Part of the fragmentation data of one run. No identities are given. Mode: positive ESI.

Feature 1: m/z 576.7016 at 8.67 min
(576.7000,100) (574.4276,24) (574.0194,21) (505.3294,31) (432.7571,20) (430.2505,21) (405.1964,21) (402.2406,26) (389.2584,21) (331.1956,22) (327.2198,35) (313.1907,23) (300.8825,21) (125.1010,24)

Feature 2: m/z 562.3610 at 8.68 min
(562.3582,100) (560.0786,11) (559.3834,11) (490.2834,11) (447.2881,11) (399.1844,12) (389.2445,19) (364.7729,11) (255.1543,12) (227.9662,12) (175.1293,17) (105.9227,11) (87.0444,11) (80.0583,12)

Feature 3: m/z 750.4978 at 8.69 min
(750.4969,100) (748.8315,2) (748.4850,3) (748.1575,6) (747.8219,4) (747.4824,5) (721.4948,2) (433.2444,2) (389.2441,1) (375.1978,1) (175.1324,3) (157.1201,2) (117.0910,2) (103.0386,1)

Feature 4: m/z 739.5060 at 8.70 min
(737.8030,41) (737.5002,43) (736.9909,47) (736.5004,95) (723.4548,58) (683.7777,39) (549.3284,71) (433.2429,100) (375.2000,84) (233.1733,37) (175.1340,44) (161.0853,49) (117.0932,55) (103.0389,44)

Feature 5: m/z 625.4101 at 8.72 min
(625.4066,66) (623.3844,9) (623.0339,25) (622.7297,6) (622.0319,100) (558.0194,10) (541.0113,8) (540.0059,10) (498.7889,6) (481.2648,6) (477.9960,7) (411.7371,6) (177.1139,6) (89.0594,6)

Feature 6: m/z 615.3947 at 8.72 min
(615.3906,100) (612.0685,9) (611.7302,10) (563.4650,7) (563.3550,7) (549.3704,7) (534.8373,7) (505.3105,8) (447.2841,8) (405.2453,7) (389.2452,17) (366.9188,8) (313.2009,16) (115.0751,9)

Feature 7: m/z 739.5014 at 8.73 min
(737.4722,69) (723.4513,64) (683.4398,48) (666.4169,45) (665.4107,100) (550.3411,60) (491.2821,46) (433.2389,53) (375.2002,50) (186.1244,53) (157.1270,44) (117.0916,49) (115.0734,61) (103.0408,85)

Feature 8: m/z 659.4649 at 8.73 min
(621.4189,50) (600.0647,37) (564.3754,29) (563.3745,68) (506.3427,30) (505.3354,64) (447.2946,100) (445.2693,31) (389.2513,64) (331.2108,33) (313.1977,38) (175.1335,41) (157.1238,30) (117.0904,41)

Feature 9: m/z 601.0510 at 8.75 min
(601.0504,100) (578.7092,6) (512.3122,7) (469.2813,8) (447.2969,7) (419.2592,7) (396.7292,6) (389.2494,10) (363.1710,8) (353.2107,6) (186.1275,6) (175.1300,9) (117.0903,13) (103.0387,8)

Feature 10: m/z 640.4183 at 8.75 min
(640.4139,100) (638.7183,6) (638.3793,11) (625.4039,6) (585.7111,8) (585.3914,15) (563.3766,6) (505.3345,6) (484.2854,7) (464.7682,6) (447.2923,13) (419.2249,7) (313.1987,8) (103.0398,7)

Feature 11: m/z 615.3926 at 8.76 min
(615.3895,100) (612.4036,21) (612.0687,25) (611.3577,23) (563.3842,16) (462.2769,16) (448.3009,16) (447.2982,22) (389.2531,17) (313.2022,16) (175.1327,17) (157.1220,17) (117.0934,16) (99.0809,16)

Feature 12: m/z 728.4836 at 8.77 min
(728.4851,100) (703.7900,3) (703.4672,3) (700.4848,2) (699.4770,3) (673.4477,2) (462.2803,2) (389.2452,2) (389.2127,2) (331.2123,2) (331.1772,2) (313.1958,2) (233.1726,2) (175.1325,3)

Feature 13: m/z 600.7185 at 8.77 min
(600.7171,100) (597.3939,14) (595.3322,15) (581.3708,10) (563.3914,10) (527.3320,18) (507.3149,10) (505.3365,17) (447.2979,19) (411.2415,12) (393.2082,21) (389.2494,16) (175.1311,12) (87.0432,13)

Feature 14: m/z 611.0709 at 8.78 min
(611.0699,100) (609.4307,4) (608.9678,4) (608.3752,9) (608.0568,6) (591.3739,7) (556.3481,6) (527.3281,4) (447.2907,5) (403.2610,5) (393.2176,4) (389.2527,12) (186.1201,5) (117.0917,4)

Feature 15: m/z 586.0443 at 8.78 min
(586.0443,100) (567.0452,9) (505.2547,7) (491.3139,6) (483.3093,7) (447.2953,11) (433.2445,8) (389.2531,11) (331.2096,7) (313.2018,7) (271.1525,7) (175.1415,7) (117.0938,16) (87.0435,7)

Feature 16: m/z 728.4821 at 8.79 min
(728.4836,100) (709.4511,2) (703.7889,3) (703.4597,3) (699.9799,3) (699.4819,4) (673.7896,2) (621.3828,2) (505.3081,2) (447.2904,2) (445.2755,2) (433.2771,2) (389.2147,2) (331.1681,2)

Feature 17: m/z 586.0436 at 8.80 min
(586.0413,100) (582.3561,9) (579.3855,9) (566.7079,12) (563.3872,15) (505.3326,12) (447.2939,26) (418.2520,11) (389.2482,17) (351.2282,10) (331.2159,10) (313.1960,17) (144.0788,13) (117.0928,28)

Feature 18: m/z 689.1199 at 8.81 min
(689.1181,100) (686.7570,4) (686.4352,8) (686.1229,6) (634.4353,5) (634.0962,7) (630.0863,5) (629.7518,10) (629.4180,6) (619.3942,4) (549.3609,4) (396.2444,5) (175.1296,6) (89.0627,5)

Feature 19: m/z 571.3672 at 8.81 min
(571.3690,100) (552.0272,10) (489.2934,11) (454.2795,11) (440.7634,10) (438.1113,10) (429.2834,11) (410.2388,10) (396.2427,11) (392.1987,11) (389.2491,17) (322.8599,10) (300.8918,10) (117.0897,11)

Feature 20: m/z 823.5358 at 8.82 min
(823.5350,100) (820.5072,2) (794.5342,2) (793.2636,2) (505.3277,2) (503.3087,2) (463.2825,2) (447.2924,2) (405.2092,2) (389.2517,3) (233.1703,3) (175.1319,2) (117.0915,2) (101.0959,2)

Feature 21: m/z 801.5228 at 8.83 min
(801.5223,100) (799.4847,2) (773.0228,2) (772.5119,2) (709.4376,2) (563.3766,2) (535.3008,2) (505.3333,2) (419.2718,1) (389.2509,3) (361.1826,3) (331.2083,2) (233.1778,1) (117.0897,4)

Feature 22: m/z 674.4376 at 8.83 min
(674.4359,100) (672.0759,6) (671.9653,5) (671.4591,12) (670.9512,16) (619.4178,8) (615.4157,11) (615.0781,7) (542.8169,5) (477.3071,4) (440.2559,4) (188.1033,7) (175.1310,5) (117.0923,5)

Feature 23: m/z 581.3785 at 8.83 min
(581.3773,100) (579.3453,9) (579.0247,8) (578.6885,6) (512.8133,6) (506.3430,6) (505.3338,7) (461.2661,8) (454.2817,6) (447.2884,8) (432.2516,6) (331.2104,6) (157.1217,6) (117.0914,10)

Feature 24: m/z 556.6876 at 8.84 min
(556.6844,100) (538.0212,11) (535.3329,13) (473.2682,13) (417.2121,11) (405.2134,13) (389.2567,13) (372.2454,14) (347.1668,15) (233.1707,10) (158.9588,10) (157.1217,14) (117.0906,16) (79.0624,10)

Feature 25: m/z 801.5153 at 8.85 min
(801.5132,100) (782.1629,2) (772.5054,3) (651.3835,2) (593.3433,3) (563.3672,2) (447.2839,2) (419.2213,2) (186.1200,1) (175.1329,2) (119.0715,1) (117.0894,4) (115.0740,1) (103.0344,2)

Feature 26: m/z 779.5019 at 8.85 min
(779.5013,100) (751.0054,2) (750.5115,2) (723.4386,2) (722.8124,2) (665.3905,2) (503.3125,1) (491.2742,2) (447.2828,1) (389.2429,1) (233.1684,2) (137.1030,2) (117.0875,3) (108.0843,2)

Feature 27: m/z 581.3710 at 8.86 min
(581.3689,100) (579.3514,14) (579.0197,6) (523.2982,7) (521.2858,6) (448.2905,6) (447.2865,8) (389.2429,8) (313.1928,6) (305.1519,6) (302.1361,6) (177.1144,7) (175.1310,11) (133.0837,12)

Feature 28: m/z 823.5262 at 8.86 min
(823.5258,100) (820.0039,5) (794.5160,5) (791.4976,5) (790.4926,7) (783.4833,3) (743.9890,3) (505.3223,4) (447.2891,3) (405.2031,5) (175.1312,3) (157.1203,4) (115.0748,3) (97.0605,3)

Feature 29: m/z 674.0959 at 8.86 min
(674.0925,100) (672.4213,5) (671.9431,5) (671.7420,7) (671.4492,17) (670.9405,16) (670.4356,8) (630.4047,5) (630.0699,5) (615.0701,5) (614.7404,8) (433.2683,5) (396.2268,5) (175.1295,5)

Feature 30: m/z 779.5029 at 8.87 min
(779.5025,100) (750.9918,1) (750.4993,2) (737.4573,1) (722.1244,1) (607.3575,2) (448.2897,1) (433.2304,2) (375.1915,1) (195.1441,1) (186.1222,1) (175.1300,2) (117.0886,2) (103.0369,2)

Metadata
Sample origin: Mus musculus
Acquired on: maXis
Method: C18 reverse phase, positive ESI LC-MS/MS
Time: day after treatment: d17
Material: feces
Treatment: drinking water only (control)
Treatment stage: Post-treatment
MassIVE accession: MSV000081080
